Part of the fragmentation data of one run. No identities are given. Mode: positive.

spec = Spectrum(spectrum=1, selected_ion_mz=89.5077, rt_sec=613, ions=[(77.998, 5), (82.997, 1), (86.007, 4), (87.004, 100)])

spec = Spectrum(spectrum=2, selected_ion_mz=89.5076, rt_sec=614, ions=[(78.000, 6), (86.006, 5), (87.004, 100)])

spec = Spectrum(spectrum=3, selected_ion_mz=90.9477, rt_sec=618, ions=[(77.999, 20), (79.018, 87), (87.006, 100), (88.005, 29)])

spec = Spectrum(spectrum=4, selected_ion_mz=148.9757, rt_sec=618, ions=[(99.950, 9), (105.071, 8), (106.942, 10), (114.962, 10), (115.960, 8), (116.972, 9), (118.969, 16), (122.970, 22), (124.952, 9), (125.964, 8), (128.937, 10), (130.960, 27), (131.975, 59), (140.963, 8), (141.959, 20), (142.961, 10), (146.025, 10), (148.978, 100)])

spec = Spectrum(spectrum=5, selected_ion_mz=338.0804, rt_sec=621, ions=[(99.948, 10), (115.981, 9), (141.970, 12), (171.869, 11), (187.994, 10), (196.998, 16), (208.998, 13), (227.009, 13), (253.069, 9), (254.037, 10), (271.075, 13), (285.041, 9), (287.066, 23), (290.849, 10), (312.984, 12), (315.064, 100), (316.072, 16), (331.114, 24)])

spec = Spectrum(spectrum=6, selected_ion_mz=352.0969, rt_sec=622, ions=[(169.001, 10), (182.981, 11), (190.005, 7), (193.134, 6), (208.896, 6), (253.069, 8), (261.104, 8), (281.049, 10), (282.988, 8), (285.091, 9), (287.030, 8), (287.097, 11), (301.864, 6), (327.085, 10), (328.340, 7), (329.080, 100), (330.089, 7), (331.085, 8)])

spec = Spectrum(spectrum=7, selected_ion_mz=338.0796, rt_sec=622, ions=[(84.962, 11), (140.065, 7), (202.870, 7), (239.043, 8), (267.050, 10), (285.045, 7), (287.066, 14), (288.080, 7), (308.856, 7), (313.074, 7), (313.162, 8), (314.115, 7), (315.067, 100), (317.018, 7), (319.089, 7), (331.122, 12), (333.070, 11), (338.082, 9)])

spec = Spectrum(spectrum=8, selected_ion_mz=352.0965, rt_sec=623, ions=[(118.919, 7), (140.144, 7), (159.934, 7), (168.143, 8), (177.010, 7), (181.009, 9), (181.135, 9), (184.008, 8), (187.014, 11), (208.883, 8), (210.908, 8), (231.010, 7), (285.093, 16), (299.018, 8), (319.883, 8), (328.082, 10), (329.080, 100), (330.070, 7)])

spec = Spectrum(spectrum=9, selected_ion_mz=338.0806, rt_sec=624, ions=[(134.946, 10), (147.005, 9), (158.017, 9), (167.122, 9), (169.988, 8), (179.116, 11), (180.010, 9), (230.841, 12), (239.871, 9), (258.866, 9), (271.075, 12), (272.036, 8), (276.843, 10), (303.119, 13), (315.067, 100), (316.058, 9), (331.120, 13), (338.085, 14)])

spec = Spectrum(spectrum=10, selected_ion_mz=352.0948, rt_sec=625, ions=[(97.063, 9), (165.145, 16), (168.141, 9), (223.011, 8), (225.034, 18), (239.010, 10), (240.018, 9), (254.017, 10), (282.073, 10), (283.084, 8), (285.091, 21), (286.996, 9), (287.030, 18), (320.359, 8), (328.085, 8), (329.082, 100), (330.084, 16), (333.865, 10)])

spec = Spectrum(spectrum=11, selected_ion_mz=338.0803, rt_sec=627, ions=[(153.066, 21), (160.004, 11), (162.956, 11), (167.106, 16), (181.008, 11), (224.842, 13), (233.828, 11), (237.867, 12), (248.850, 13), (265.996, 26), (269.068, 13), (270.860, 13), (271.079, 29), (271.878, 11), (287.084, 15), (313.120, 16), (315.064, 100), (316.081, 15)])

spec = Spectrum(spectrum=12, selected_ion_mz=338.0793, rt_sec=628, ions=[(122.095, 10), (141.998, 11), (172.009, 18), (180.974, 12), (181.011, 9), (234.050, 12), (267.059, 14), (268.859, 10), (271.072, 25), (286.062, 11), (294.873, 12), (298.062, 10), (301.878, 10), (315.067, 100), (316.070, 15), (317.065, 10), (331.113, 9), (332.121, 9)])

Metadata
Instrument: maXis 4G
Run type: blank
Study: AMG Bloom Attack
